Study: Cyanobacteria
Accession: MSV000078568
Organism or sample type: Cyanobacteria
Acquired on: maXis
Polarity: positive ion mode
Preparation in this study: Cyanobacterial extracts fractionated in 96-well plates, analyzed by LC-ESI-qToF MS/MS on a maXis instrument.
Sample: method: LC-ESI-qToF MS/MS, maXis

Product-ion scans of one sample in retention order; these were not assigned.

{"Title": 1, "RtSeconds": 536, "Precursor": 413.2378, "x": [111.116, 125.143, 149.055, 172.115, 173.080, 185.138, 237.165, 280.143, 285.219, 288.177, 301.216, 307.197, 313.212, 323.218, 347.284, 351.281, 356.900, 357.423, 366.049, 367.413, 371.162, 393.312, 394.869, 409.113, 409.870, 411.188, 411.263, 411.308], "h": [32, 32, 34, 30, 34, 34, 38, 38, 35, 32, 100, 29, 33, 35, 29, 53, 33, 38, 29, 30, 48, 31, 35, 33, 39, 36, 32, 47]}

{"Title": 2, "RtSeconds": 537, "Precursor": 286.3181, "x": [97.101, 97.974, 102.091, 107.088, 109.101, 149.131, 150.134, 156.986, 157.103, 160.030, 164.158, 172.139, 182.203, 184.191, 214.212, 229.152, 237.110, 241.083, 242.187, 248.244, 266.250, 268.157, 268.301, 271.163, 283.980, 284.295], "h": [2, 2, 3, 2, 2, 2, 2, 3, 2, 2, 4, 2, 2, 2, 2, 2, 2, 2, 2, 2, 2, 2, 5, 2, 2, 100]}

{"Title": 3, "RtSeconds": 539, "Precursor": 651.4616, "x": [147.127, 162.101, 207.100, 253.106, 256.110, 279.121, 291.192, 311.140, 322.137, 369.218, 377.208, 405.222, 405.259, 407.251, 423.240, 435.223, 437.244, 438.253, 447.292, 452.109, 465.287, 492.357, 520.260, 529.300, 549.341, 609.390, 648.412, 649.465], "h": [49, 57, 89, 52, 44, 70, 65, 56, 52, 43, 46, 48, 59, 68, 78, 61, 93, 43, 72, 42, 55, 44, 46, 43, 100, 42, 63, 57]}

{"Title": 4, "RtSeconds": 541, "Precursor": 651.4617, "x": [147.084, 197.134, 205.774, 224.178, 233.152, 235.174, 239.110, 280.193, 291.191, 305.211, 309.197, 312.162, 325.174, 337.159, 356.193, 371.210, 399.218, 419.234, 438.269, 476.345, 491.331, 494.284, 536.052, 549.331, 550.348, 620.910, 648.432, 649.443], "h": [64, 54, 55, 63, 51, 55, 58, 54, 84, 57, 60, 52, 56, 54, 60, 59, 70, 59, 52, 52, 71, 52, 52, 97, 100, 53, 74, 54]}

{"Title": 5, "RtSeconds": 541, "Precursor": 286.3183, "x": [94.035, 104.076, 116.107, 133.102, 140.116, 142.121, 150.131, 173.116, 204.105, 207.173, 211.150, 241.064, 247.230, 248.243, 284.292, 284.335], "h": [44, 38, 46, 45, 51, 42, 39, 51, 38, 46, 46, 38, 38, 81, 100, 42]}

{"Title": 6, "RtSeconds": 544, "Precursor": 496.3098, "x": [139.037, 155.105, 158.961, 210.117, 213.156, 217.194, 223.090, 226.948, 273.091, 286.767, 295.213, 321.015, 325.265, 361.291, 362.929, 368.391, 370.238, 394.269, 401.146, 429.165, 431.172, 447.004, 452.266, 455.225, 455.337, 461.356, 493.351, 494.565], "h": [5, 5, 6, 7, 6, 5, 5, 18, 5, 5, 5, 5, 5, 6, 5, 7, 7, 5, 5, 6, 5, 5, 5, 5, 6, 6, 10, 100]}

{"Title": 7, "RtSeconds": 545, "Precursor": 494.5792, "x": [107.086, 117.089, 126.933, 168.064, 217.103, 221.047, 225.134, 226.948, 230.127, 241.080, 243.092, 270.319, 281.274, 288.929, 314.177, 326.245, 327.242, 362.926, 381.288, 430.279, 452.317, 453.846, 469.176, 469.258, 479.352, 491.877, 492.313, 492.552], "h": [46, 47, 60, 54, 45, 47, 44, 48, 44, 67, 48, 47, 53, 82, 44, 52, 48, 46, 47, 47, 65, 61, 45, 57, 54, 62, 51, 100]}

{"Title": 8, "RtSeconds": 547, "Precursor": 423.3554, "x": [95.082, 145.105, 149.021, 151.150, 153.138, 175.110, 187.147, 215.178, 227.130, 260.242, 267.210, 277.180, 285.246, 286.053, 287.223, 294.233, 316.202, 331.224, 357.209, 367.299, 387.106, 407.343, 407.469, 408.365, 417.240, 420.298, 421.232, 421.308], "h": [31, 51, 33, 35, 36, 35, 31, 34, 32, 35, 31, 34, 37, 33, 30, 36, 38, 40, 32, 42, 31, 31, 31, 44, 31, 75, 100, 31]}

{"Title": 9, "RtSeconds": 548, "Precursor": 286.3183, "x": [85.885, 114.997, 127.150, 183.973, 185.135, 220.933, 224.245, 247.284, 248.251, 261.953, 268.293, 273.143, 277.154, 278.956, 284.296, 284.335], "h": [7, 11, 10, 8, 7, 8, 6, 7, 7, 8, 7, 7, 7, 7, 100, 6]}

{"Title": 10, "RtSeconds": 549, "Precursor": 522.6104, "x": [53.951, 171.120, 185.892, 187.150, 198.069, 206.052, 221.111, 223.093, 239.116, 240.268, 245.023, 245.123, 254.886, 270.319, 284.336, 290.120, 313.201, 340.253, 351.183, 424.358, 427.275, 477.346, 479.204, 495.494, 519.327, 519.798, 520.252, 520.597], "h": [17, 23, 23, 17, 17, 18, 100, 21, 19, 20, 16, 22, 17, 23, 16, 17, 19, 22, 16, 40, 17, 19, 19, 19, 19, 17, 17, 43]}

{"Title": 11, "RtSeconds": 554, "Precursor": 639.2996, "x": [297.132, 420.236, 422.244, 451.216, 453.216, 465.234, 466.237, 468.251, 475.250, 491.254, 492.214, 503.247, 504.245, 507.270, 508.280, 520.247, 523.238, 533.247, 535.274, 536.273, 537.247, 552.273, 553.278, 554.283, 579.258, 580.271, 593.268, 621.260], "h": [32, 42, 79, 82, 39, 80, 44, 32, 62, 33, 49, 56, 74, 67, 38, 34, 73, 34, 96, 50, 36, 100, 50, 40, 53, 40, 42, 89]}

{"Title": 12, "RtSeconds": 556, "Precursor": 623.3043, "x": [422.243, 459.248, 473.228, 475.219, 476.222, 477.225, 478.231, 486.200, 499.212, 500.216, 503.248, 513.236, 517.228, 535.268, 545.253, 546.256, 547.264, 562.262, 564.273, 565.286, 573.250, 574.250, 575.245, 577.288, 591.260, 593.265, 605.274, 606.278], "h": [16, 13, 10, 14, 26, 15, 11, 22, 12, 11, 22, 13, 13, 26, 100, 59, 15, 12, 13, 13, 32, 27, 12, 15, 15, 12, 27, 14]}

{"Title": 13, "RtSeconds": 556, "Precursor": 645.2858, "x": [149.128, 233.155, 254.099, 262.175, 285.280, 306.901, 363.146, 367.185, 431.324, 462.300, 481.262, 482.743, 508.199, 508.809, 518.882, 522.210, 537.284, 555.288, 585.148, 586.255, 587.286, 613.229, 614.243, 627.258, 627.439, 629.440, 641.338, 643.359], "h": [54, 52, 58, 47, 64, 55, 47, 62, 51, 53, 57, 64, 65, 85, 53, 47, 66, 51, 55, 60, 100, 54, 51, 98, 49, 52, 45, 47]}

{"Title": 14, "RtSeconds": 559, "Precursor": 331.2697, "x": [119.087, 165.041, 220.928, 291.716, 293.271, 299.258, 307.169, 309.206, 309.276, 310.218, 317.754, 319.075, 329.113, 329.214], "h": [80, 100, 73, 67, 70, 76, 73, 67, 53, 58, 80, 65, 68, 65]}

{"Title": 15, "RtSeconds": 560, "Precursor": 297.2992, "x": [184.892, 187.172, 197.073, 223.093, 226.955, 228.978, 233.192, 239.237, 250.782, 256.264, 256.305, 257.264, 295.200, 295.247], "h": [5, 5, 6, 5, 6, 6, 6, 5, 6, 100, 5, 21, 4, 8]}

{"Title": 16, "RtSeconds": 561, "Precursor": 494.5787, "x": [149.102, 181.967, 194.123, 198.992, 220.929, 226.954, 235.131, 236.140, 238.141, 239.901, 242.283, 270.309, 276.168, 288.924, 320.224, 350.896, 352.901, 357.149, 362.339, 374.278, 385.221, 427.168, 447.337, 451.133, 459.341, 491.310, 492.382, 492.550], "h": [40, 36, 37, 40, 37, 100, 55, 34, 38, 35, 41, 77, 34, 76, 41, 36, 42, 59, 40, 43, 34, 34, 35, 38, 36, 49, 83, 47]}

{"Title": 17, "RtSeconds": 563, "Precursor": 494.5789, "x": [221.154, 226.950, 239.239, 256.270, 270.326, 271.321, 284.931, 288.921, 303.161, 309.214, 313.177, 314.203, 325.244, 336.129, 381.201, 425.135, 425.295, 426.309, 429.100, 453.787, 454.971, 455.013, 485.735, 487.698, 492.556], "h": [41, 69, 47, 55, 53, 44, 58, 47, 58, 49, 41, 43, 51, 47, 45, 55, 44, 100, 44, 51, 41, 47, 48, 51, 31]}

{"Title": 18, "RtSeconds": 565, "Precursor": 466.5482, "x": [167.052, 196.138, 233.079, 242.286, 250.864, 279.228, 331.772, 341.054, 347.130, 357.156, 385.166, 400.198, 415.502, 423.380, 425.134, 448.326, 463.328, 464.300, 464.768], "h": [52, 52, 51, 64, 41, 100, 51, 49, 49, 56, 48, 54, 50, 41, 50, 46, 46, 43, 61]}

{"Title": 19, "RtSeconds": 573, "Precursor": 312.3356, "x": [86.054, 89.075, 158.962, 177.159, 188.005, 202.991, 225.258, 226.946, 229.028, 233.109, 238.794, 253.058, 269.089, 269.249, 271.136, 271.266, 275.271, 292.166, 310.130, 310.301], "h": [43, 52, 53, 51, 53, 44, 72, 57, 51, 51, 43, 52, 57, 43, 49, 51, 44, 57, 57, 100]}

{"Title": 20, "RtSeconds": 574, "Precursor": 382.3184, "x": [107.971, 111.113, 133.106, 144.094, 159.115, 186.021, 201.130, 243.920, 249.233, 270.281, 311.339, 313.203, 333.240, 353.875, 366.318, 367.301, 379.069], "h": [49, 68, 63, 63, 86, 58, 70, 55, 52, 51, 58, 100, 63, 52, 52, 49, 49]}

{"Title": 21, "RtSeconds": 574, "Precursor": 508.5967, "x": [161.086, 186.888, 189.013, 207.106, 239.093, 243.184, 254.091, 313.260, 340.909, 361.262, 371.158, 372.330, 397.260, 425.251, 439.161, 444.347, 445.308, 468.804, 492.581, 505.307, 506.330, 506.399], "h": [71, 69, 79, 97, 79, 100, 86, 81, 67, 72, 55, 64, 60, 60, 60, 62, 66, 60, 71, 71, 50, 64]}

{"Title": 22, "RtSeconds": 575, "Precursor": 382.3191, "x": [143.083, 145.947, 147.117, 156.060, 157.103, 159.119, 171.112, 173.130, 177.132, 182.063, 196.113, 226.952, 235.070, 244.213, 253.194, 254.199, 287.275, 297.813, 299.174, 301.209, 313.207, 336.244, 356.155, 366.318, 367.397, 379.330, 380.189, 380.335], "h": [87, 81, 66, 73, 69, 66, 76, 77, 84, 82, 73, 76, 68, 69, 66, 84, 68, 77, 71, 82, 79, 68, 79, 85, 100, 100, 76, 100]}

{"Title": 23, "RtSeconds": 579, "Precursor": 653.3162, "x": [226.951, 261.154, 280.149, 298.160, 342.197, 389.205, 432.369, 479.244, 480.249, 491.249, 493.261, 507.279, 508.267, 537.244, 551.268, 551.331, 552.269, 561.244, 562.257, 565.280, 566.282, 567.291, 568.291, 593.273, 620.402, 621.401, 624.251, 651.278], "h": [28, 23, 24, 25, 29, 23, 25, 64, 37, 33, 27, 33, 48, 40, 64, 23, 38, 48, 26, 29, 100, 63, 39, 57, 51, 25, 26, 23]}

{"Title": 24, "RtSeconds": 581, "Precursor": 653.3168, "x": [213.970, 226.065, 263.125, 270.285, 283.295, 285.225, 337.109, 373.168, 446.405, 479.244, 480.241, 481.265, 493.243, 507.268, 508.284, 517.111, 535.235, 538.241, 550.354, 551.264, 561.257, 563.252, 564.510, 565.282, 566.289, 567.298, 650.738, 651.430], "h": [37, 34, 37, 34, 33, 34, 34, 34, 32, 34, 90, 37, 32, 51, 42, 42, 43, 43, 33, 91, 50, 52, 45, 61, 100, 83, 34, 48]}

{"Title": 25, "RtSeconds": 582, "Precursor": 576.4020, "x": [144.078, 166.091, 219.100, 226.953, 237.030, 273.231, 287.083, 302.066, 305.170, 311.206, 323.153, 439.252, 439.766, 440.951, 442.864, 500.256, 508.143, 520.037, 525.584, 541.358, 557.047, 565.392, 573.377, 573.426, 573.906, 574.410, 574.481, 574.847], "h": [65, 69, 58, 76, 55, 50, 67, 72, 55, 61, 50, 100, 81, 49, 52, 51, 53, 59, 50, 48, 72, 50, 67, 57, 87, 76, 49, 48]}

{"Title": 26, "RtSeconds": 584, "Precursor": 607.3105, "x": [155.033, 173.083, 237.144, 289.134, 300.975, 332.856, 339.955, 431.208, 431.435, 432.200, 447.224, 459.215, 460.228, 461.227, 473.191, 487.292, 491.199, 506.233, 509.267, 547.172, 547.271, 548.271, 550.286, 576.385, 576.891, 578.274, 604.416, 605.415], "h": [16, 18, 20, 17, 15, 15, 23, 16, 16, 15, 15, 19, 39, 51, 17, 17, 16, 21, 19, 17, 100, 59, 15, 30, 25, 31, 19, 28]}

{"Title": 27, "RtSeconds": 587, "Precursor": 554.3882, "x": [124.081, 135.007, 209.111, 226.951, 227.955, 254.136, 270.967, 315.795, 332.918, 342.194, 362.922, 418.859, 420.322, 428.304, 436.081, 473.202, 477.428, 497.200, 507.261, 538.835, 543.371, 551.352, 551.828, 551.893, 552.361, 552.400, 552.572, 552.635], "h": [55, 57, 63, 85, 45, 51, 44, 46, 49, 45, 45, 45, 57, 66, 50, 47, 52, 47, 53, 52, 50, 59, 45, 58, 61, 46, 58, 100]}

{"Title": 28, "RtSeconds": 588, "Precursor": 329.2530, "x": [138.140, 147.135, 158.961, 221.822, 240.280, 243.244, 257.255, 263.158, 267.202, 268.267, 272.878, 273.333, 285.277, 286.284, 291.287, 304.290, 309.314, 316.821, 323.064, 327.196, 327.223, 327.252, 327.385], "h": [31, 31, 38, 26, 31, 33, 38, 27, 26, 30, 30, 34, 100, 100, 26, 35, 28, 29, 35, 52, 50, 38, 31]}

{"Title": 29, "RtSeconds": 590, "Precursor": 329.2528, "x": [91.054, 124.114, 125.138, 138.135, 142.163, 148.160, 165.168, 166.177, 189.172, 197.128, 217.830, 229.218, 258.914, 263.125, 267.277, 268.275, 269.270, 272.159, 285.283, 286.282, 287.282, 303.288, 317.969, 327.138, 327.188, 327.233, 327.298, 327.342], "h": [21, 19, 23, 20, 19, 24, 21, 24, 24, 19, 21, 24, 27, 19, 25, 39, 25, 22, 100, 93, 23, 21, 24, 26, 22, 20, 20, 36]}

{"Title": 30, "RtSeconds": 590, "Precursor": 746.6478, "x": [93.069, 135.044, 138.027, 203.179, 236.145, 237.069, 301.171, 323.074, 329.260, 387.374, 442.884, 443.236, 446.375, 455.196, 460.397, 461.404, 511.351, 512.341, 516.413, 522.649, 531.270, 623.361, 659.526, 660.527, 672.574, 673.559, 710.370, 744.852], "h": [10, 9, 9, 9, 9, 9, 8, 9, 14, 12, 8, 8, 8, 8, 100, 33, 9, 8, 9, 9, 8, 8, 36, 16, 10, 13, 11, 9]}

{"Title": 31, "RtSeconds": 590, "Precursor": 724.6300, "x": [236.150, 237.149, 237.174, 369.303, 373.945, 429.345, 441.277, 442.341, 444.372, 450.252, 456.370, 468.377, 473.365, 474.379, 475.371, 482.405, 486.385, 488.399, 501.402, 512.400, 537.296, 611.479, 615.293, 679.457, 685.432, 686.434, 721.578, 722.501], "h": [55, 28, 31, 36, 28, 28, 30, 27, 27, 29, 37, 27, 37, 88, 65, 28, 74, 29, 33, 31, 31, 38, 29, 28, 100, 78, 40, 37]}

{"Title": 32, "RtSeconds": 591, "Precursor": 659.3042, "x": [105.072, 151.058, 158.967, 180.140, 206.085, 252.881, 267.140, 310.168, 377.195, 458.830, 465.229, 475.299, 508.219, 510.208, 527.205, 528.193, 545.825, 552.312, 559.373, 585.227, 595.230, 625.479, 628.270, 629.275, 655.468, 656.600, 657.362, 657.591], "h": [36, 35, 42, 31, 33, 54, 37, 32, 32, 32, 67, 38, 40, 33, 94, 32, 33, 33, 34, 43, 33, 33, 100, 40, 33, 43, 33, 47]}

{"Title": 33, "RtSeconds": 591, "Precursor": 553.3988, "x": [128.965, 173.158, 185.133, 221.116, 222.118, 226.955, 234.189, 243.169, 268.296, 279.177, 298.359, 319.215, 331.263, 333.254, 483.130, 488.196, 511.265, 542.395, 542.891, 550.354, 550.536, 550.632, 550.840, 550.908, 551.343, 551.587, 551.632, 551.887], "h": [33, 50, 49, 76, 41, 31, 33, 37, 33, 46, 34, 36, 39, 30, 37, 37, 30, 34, 41, 32, 36, 100, 46, 38, 37, 33, 59, 46]}

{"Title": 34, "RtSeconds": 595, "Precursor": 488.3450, "x": [99.073, 190.043, 194.000, 216.928, 226.951, 243.181, 277.165, 299.205, 341.342, 343.209, 351.700, 355.892, 362.920, 406.192, 410.460, 412.321, 418.238, 430.908, 455.418, 456.323, 467.361, 477.329, 477.865, 484.255, 485.339, 486.280, 486.352, 486.497], "h": [47, 47, 43, 43, 100, 47, 45, 47, 58, 47, 49, 48, 49, 48, 48, 45, 47, 45, 51, 61, 43, 50, 55, 49, 79, 43, 73, 60]}

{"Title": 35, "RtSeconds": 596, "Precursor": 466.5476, "x": [214.253, 221.116, 242.276, 293.174, 329.241, 333.174, 343.194, 385.246, 392.222, 410.860, 421.349, 425.353, 451.295, 463.299, 463.364, 464.500], "h": [90, 100, 80, 90, 72, 70, 84, 82, 74, 88, 70, 70, 72, 66, 78, 84]}

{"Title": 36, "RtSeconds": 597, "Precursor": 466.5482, "x": [133.092, 139.149, 159.970, 162.946, 192.043, 195.127, 220.100, 226.946, 229.112, 253.876, 256.259, 259.946, 267.143, 280.969, 294.942, 301.167, 316.003, 328.928, 329.245, 340.211, 349.186, 383.210, 389.225, 399.783, 400.802, 446.056, 460.166, 463.279], "h": [84, 73, 74, 76, 63, 69, 61, 61, 65, 68, 71, 66, 69, 61, 92, 66, 63, 69, 69, 76, 68, 74, 65, 65, 71, 100, 73, 71]}

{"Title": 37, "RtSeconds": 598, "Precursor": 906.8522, "x": [158.960, 226.949, 227.957, 267.091, 280.896, 287.157, 294.945, 329.238, 342.189, 342.244, 343.150, 430.917, 456.821, 464.037, 473.296, 483.328, 492.161, 492.784, 505.173, 523.601, 559.341, 566.875, 609.158, 634.883, 702.844, 770.870, 792.489, 904.721], "h": [10, 100, 21, 11, 10, 11, 10, 13, 10, 10, 11, 11, 10, 11, 12, 12, 11, 10, 10, 10, 10, 15, 10, 26, 14, 18, 10, 13]}

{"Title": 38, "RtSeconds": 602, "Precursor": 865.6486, "x": [135.139, 226.952, 237.035, 315.178, 318.860, 343.180, 343.205, 361.145, 362.864, 362.927, 402.381, 421.235, 422.175, 431.925, 489.881, 508.582, 509.098, 509.274, 522.049, 568.793, 618.768, 702.847, 729.549, 737.596, 738.921, 783.422, 793.396, 826.841], "h": [40, 73, 34, 46, 37, 35, 45, 35, 34, 80, 35, 34, 42, 34, 38, 35, 34, 36, 38, 44, 39, 100, 35, 42, 37, 40, 35, 41]}

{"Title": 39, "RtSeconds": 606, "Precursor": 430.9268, "x": [158.965, 168.983, 169.058, 178.874, 184.885, 226.951, 227.957, 295.937, 298.868, 318.118, 318.874, 320.882, 325.335, 362.948, 364.975, 386.235, 392.775, 397.351, 408.926, 428.304, 428.469, 429.192, 429.225, 429.321], "h": [19, 8, 9, 8, 8, 100, 12, 6, 6, 6, 6, 6, 7, 6, 6, 7, 6, 8, 9, 9, 8, 7, 8, 5]}

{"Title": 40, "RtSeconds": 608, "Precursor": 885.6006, "x": [104.108, 207.147, 226.958, 274.938, 287.178, 289.916, 337.124, 337.929, 362.921, 410.470, 412.775, 413.265, 414.267, 414.426, 440.325, 494.563, 495.297, 495.567, 496.299, 496.560, 497.315, 498.322, 500.965, 523.606, 794.037, 803.006, 882.968, 883.551], "h": [6, 4, 9, 5, 5, 5, 4, 4, 4, 4, 4, 59, 18, 4, 4, 43, 100, 28, 34, 5, 10, 5, 6, 7, 4, 5, 5, 5]}

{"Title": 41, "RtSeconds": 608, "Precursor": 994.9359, "x": [133.985, 210.053, 226.950, 242.943, 301.213, 303.129, 329.242, 334.244, 362.919, 409.297, 414.275, 420.268, 430.911, 489.847, 518.373, 519.565, 521.659, 522.596, 523.601, 523.669, 524.599, 524.832, 619.160, 728.777, 852.219, 882.418, 903.439, 991.796], "h": [4, 5, 9, 4, 4, 4, 4, 4, 4, 4, 4, 4, 4, 4, 4, 4, 4, 100, 57, 4, 17, 8, 4, 7, 5, 5, 6, 4]}

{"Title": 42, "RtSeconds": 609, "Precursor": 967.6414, "x": [137.101, 200.953, 207.119, 226.950, 284.907, 306.779, 362.921, 371.173, 372.912, 399.378, 430.906, 465.215, 494.143, 494.502, 494.566, 495.303, 495.569, 496.303, 496.565, 511.115, 522.338, 522.583, 536.790, 658.190, 748.623, 828.798, 908.839, 938.553], "h": [5, 5, 5, 12, 5, 5, 6, 5, 7, 6, 8, 6, 5, 5, 100, 33, 48, 9, 8, 6, 5, 5, 6, 6, 5, 5, 6, 5]}

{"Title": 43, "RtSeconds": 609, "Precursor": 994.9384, "x": [176.934, 223.203, 226.952, 270.970, 335.228, 350.359, 362.935, 372.155, 410.338, 431.097, 473.328, 473.900, 493.166, 511.137, 522.598, 523.599, 524.607, 525.864, 566.885, 589.286, 614.383, 692.569, 719.843, 790.023, 858.962, 913.807, 925.273, 992.826], "h": [7, 6, 23, 7, 7, 8, 6, 7, 7, 7, 6, 7, 6, 6, 100, 24, 16, 8, 7, 6, 6, 7, 7, 6, 6, 6, 8, 6]}

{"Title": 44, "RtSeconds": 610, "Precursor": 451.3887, "x": [166.091, 184.889, 256.907, 264.794, 314.862, 315.179, 333.688, 362.160, 375.251, 382.857, 393.214, 413.264, 413.326, 414.362, 437.491, 449.330], "h": [48, 48, 41, 43, 41, 57, 44, 44, 52, 47, 45, 100, 37, 44, 59, 44]}

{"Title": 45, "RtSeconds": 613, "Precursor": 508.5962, "x": [158.967, 184.988, 226.947, 236.013, 236.901, 240.177, 268.304, 306.897, 314.152, 326.348, 381.207, 397.288, 399.198, 427.281, 439.198, 442.867, 462.166, 467.165, 474.886, 492.351, 505.455, 506.467, 506.507, 506.561], "h": [40, 47, 35, 33, 31, 45, 42, 100, 40, 32, 36, 31, 40, 37, 38, 36, 31, 35, 38, 35, 35, 39, 31, 37]}

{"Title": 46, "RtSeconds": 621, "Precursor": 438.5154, "x": [158.960, 171.067, 185.891, 235.910, 299.998, 301.783, 322.303, 329.228, 348.287, 371.158, 372.168, 373.042, 373.238, 375.197, 383.702, 393.138, 393.257, 399.344, 405.233, 408.219, 408.762, 419.421, 435.267, 436.223, 436.323, 436.482], "h": [59, 61, 64, 65, 62, 80, 71, 56, 74, 86, 41, 59, 67, 56, 80, 89, 89, 64, 56, 70, 71, 67, 55, 76, 97, 100]}

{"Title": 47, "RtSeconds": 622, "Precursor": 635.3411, "x": [158.966, 200.958, 226.068, 226.950, 294.938, 305.253, 362.928, 364.932, 364.971, 430.914, 433.200, 459.216, 461.236, 467.198, 474.244, 498.896, 505.216, 515.248, 519.231, 533.258, 534.258, 561.286, 562.291, 563.297, 564.304, 607.295, 608.282, 633.515], "h": [47, 17, 15, 51, 14, 17, 50, 14, 15, 69, 14, 20, 22, 15, 25, 23, 20, 14, 20, 22, 34, 100, 24, 26, 24, 36, 26, 22]}

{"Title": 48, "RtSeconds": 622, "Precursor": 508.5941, "x": [226.946, 227.945, 234.168, 280.266, 306.893, 338.170, 339.162, 371.155, 439.165, 442.160, 444.175, 469.367, 490.531, 493.460, 493.536, 505.227, 505.307, 505.445], "h": [52, 80, 95, 73, 64, 80, 82, 98, 77, 70, 73, 46, 73, 88, 100, 77, 77, 64]}

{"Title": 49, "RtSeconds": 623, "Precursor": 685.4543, "x": [155.134, 173.153, 212.067, 216.926, 229.215, 236.148, 237.125, 258.139, 283.296, 297.130, 301.171, 307.151, 324.693, 362.929, 364.804, 428.333, 435.748, 446.329, 446.381, 474.375, 475.328, 475.394, 504.775, 521.749, 530.605, 572.426, 683.441, 683.591], "h": [44, 34, 29, 29, 28, 100, 36, 26, 33, 27, 31, 28, 28, 34, 44, 30, 35, 34, 47, 36, 30, 49, 30, 27, 35, 29, 90, 45]}

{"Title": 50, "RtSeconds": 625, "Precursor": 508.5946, "x": [158.963, 197.047, 226.239, 226.951, 268.302, 283.054, 290.810, 306.906, 354.085, 363.782, 369.195, 371.151, 372.152, 379.181, 396.352, 397.236, 398.319, 451.792, 453.797, 467.347, 481.028, 492.563, 493.548, 494.517, 506.327], "h": [45, 38, 35, 89, 48, 42, 38, 40, 35, 44, 39, 32, 41, 40, 35, 43, 37, 33, 39, 38, 44, 100, 47, 40, 36]}

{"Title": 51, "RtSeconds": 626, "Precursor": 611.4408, "x": [158.972, 200.954, 223.121, 249.116, 255.225, 270.059, 284.815, 286.281, 294.136, 311.290, 323.876, 326.344, 364.663, 370.221, 404.924, 428.302, 428.878, 446.884, 472.797, 472.927, 511.431, 529.839, 530.485, 574.683, 578.492, 591.410, 595.526, 609.639], "h": [51, 100, 58, 49, 35, 36, 38, 45, 44, 45, 45, 49, 36, 44, 41, 43, 36, 40, 38, 46, 36, 38, 39, 51, 41, 44, 42, 41]}
